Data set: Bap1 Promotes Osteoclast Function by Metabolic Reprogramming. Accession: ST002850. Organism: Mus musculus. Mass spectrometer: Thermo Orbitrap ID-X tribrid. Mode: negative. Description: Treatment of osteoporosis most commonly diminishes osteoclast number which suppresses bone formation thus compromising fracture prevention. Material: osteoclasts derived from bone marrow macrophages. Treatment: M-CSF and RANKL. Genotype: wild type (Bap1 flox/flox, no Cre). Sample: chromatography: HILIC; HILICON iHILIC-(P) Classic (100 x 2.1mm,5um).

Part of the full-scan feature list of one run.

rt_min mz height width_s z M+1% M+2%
11.85 162.964 6.6e3 9 - - -
11.85 203.987 6.5e3 11 - - -
11.85 378.923 5.5e3 5 - - -
11.85 248.961 5.1e3 9 - - -
11.85 348.387 4.8e3 7 - - -
11.85 229.966 4.6e3 11 - - -
11.85 206.950 4.2e3 14 - - -
11.85 484.848 4.1e3 14 - - -
11.85 628.830 4.0e3 5 - - -
11.85 250.940 3.7e3 9 - - -
11.85 131.968 3.5e3 16 - - -
11.85 134.973 2.8e3 12 - - -
11.85 465.857 1.5e3 7 - - -
11.88 392.881 3.3e4 10 - - -
11.88 355.872 3.1e4 7 - - -
11.88 112.985 2.8e4 10 - - -
11.88 456.836 2.7e4 9 - - -
11.88 522.809 2.5e4 7 - - -
11.88 408.854 2.4e4 7 - - -
11.88 432.875 1.9e4 9 - - -
11.88 363.859 1.6e4 7 - - -
11.88 498.848 1.2e4 7 - - -
11.88 562.801 9.3e3 9 - - -
11.88 538.841 6.8e3 9 - - -
11.88 538.834 6.6e3 10 - - -
11.88 734.739 6.1e3 9 - - -
11.88 408.911 5.9e3 7 - - -
11.88 166.953 5.3e3 16 - - -
11.88 500.827 4.9e3 10 - - -
11.88 399.885 4.8e3 9 - - -
11.88 604.806 4.5e3 9 - - -
11.88 144.972 4.3e3 20 - - -
11.88 418.839 4.2e3 9 - - -
11.88 359.871 4.1e3 7 - - -
11.88 734.726 4.0e3 7 - - -
11.88 328.907 3.7e3 9 - - -
11.88 309.952 3.4e3 7 - - -
11.88 109.986 2.9e3 12 - - -
11.88 80.012 2.5e3 9 - - -
11.88 157.050 2.4e3 47 - - -
11.88 226.979 2.3e3 7 - - -
11.88 84.992 1.8e3 16 - - -
11.91 284.898 2.4e4 12 - - -
11.91 432.871 1.8e4 9 - - -
11.91 456.832 1.8e4 9 - - -
11.91 472.806 1.3e4 10 - - -
11.91 522.803 1.3e4 10 - - -
11.91 538.776 1.3e4 10 - - -
11.91 498.842 1.2e4 10 - - -
11.91 644.748 1.1e4 7 - - -
11.91 578.767 8.3e3 7 - - -
11.91 312.893 8.0e3 10 - - -
11.91 578.776 6.5e3 7 - - -
11.91 660.712 6.0e3 5 - - -
11.91 644.738 5.6e3 7 - - -
11.91 620.786 5.0e3 10 - - -
11.91 378.865 5.0e3 9 - - -
11.91 554.806 4.9e3 7 - - -
11.91 293.899 4.5e3 10 - - -
11.91 204.918 2.7e3 16 - - -
11.91 458.832 2.3e3 9 - - -
11.91 418.858 2.0e3 7 - - -
11.94 288.896 2.2e4 10 - - -
11.94 408.856 2.0e4 14 - - -
11.94 554.756 1.6e4 9 - - -
11.94 538.784 1.3e4 9 - - -
11.94 424.830 1.3e4 12 - - -
11.94 272.901 1.1e4 12 - - -
11.94 180.932 9.9e3 12 - - -
11.94 434.815 8.4e3 9 - - -
11.94 514.816 7.4e3 10 - - -
11.94 514.822 7.0e3 9 - - -
11.94 516.802 6.1e3 11 - - -
11.94 302.947 6.0e3 12 - - -
11.94 309.894 5.7e3 10 - - -
11.94 166.962 5.7e3 14 - - -
11.94 100.984 5.4e3 16 - - -
11.94 260.937 5.2e3 10 - - -
11.94 391.841 5.2e3 7 - - -
11.94 262.955 5.1e3 12 - - -
11.94 242.953 4.9e3 12 - - -
11.94 218.926 4.6e3 10 - - -
11.94 594.750 4.1e3 9 - - -
11.94 285.933 3.9e3 9 - - -
11.94 340.859 3.3e3 14 - - -
11.94 100.989 2.1e3 14 - - -
11.97 342.883 3.0e4 11 - - -
11.97 448.791 2.9e4 9 - - -
11.97 166.936 2.6e4 14 - - -
11.97 424.827 1.7e4 14 - - -
11.97 244.932 1.6e4 12 - - -
11.97 266.914 1.4e4 12 - - -
11.97 206.929 1.3e4 12 - - -
11.97 163.937 1.0e4 14 - - -
11.97 274.887 1.0e4 16 - - -
11.97 200.942 9.9e3 9 - - -
11.97 448.845 9.3e3 12 - - -
11.97 269.901 8.9e3 10 - - -
11.97 488.785 8.9e3 11 - - -
11.97 464.823 8.5e3 9 - - -
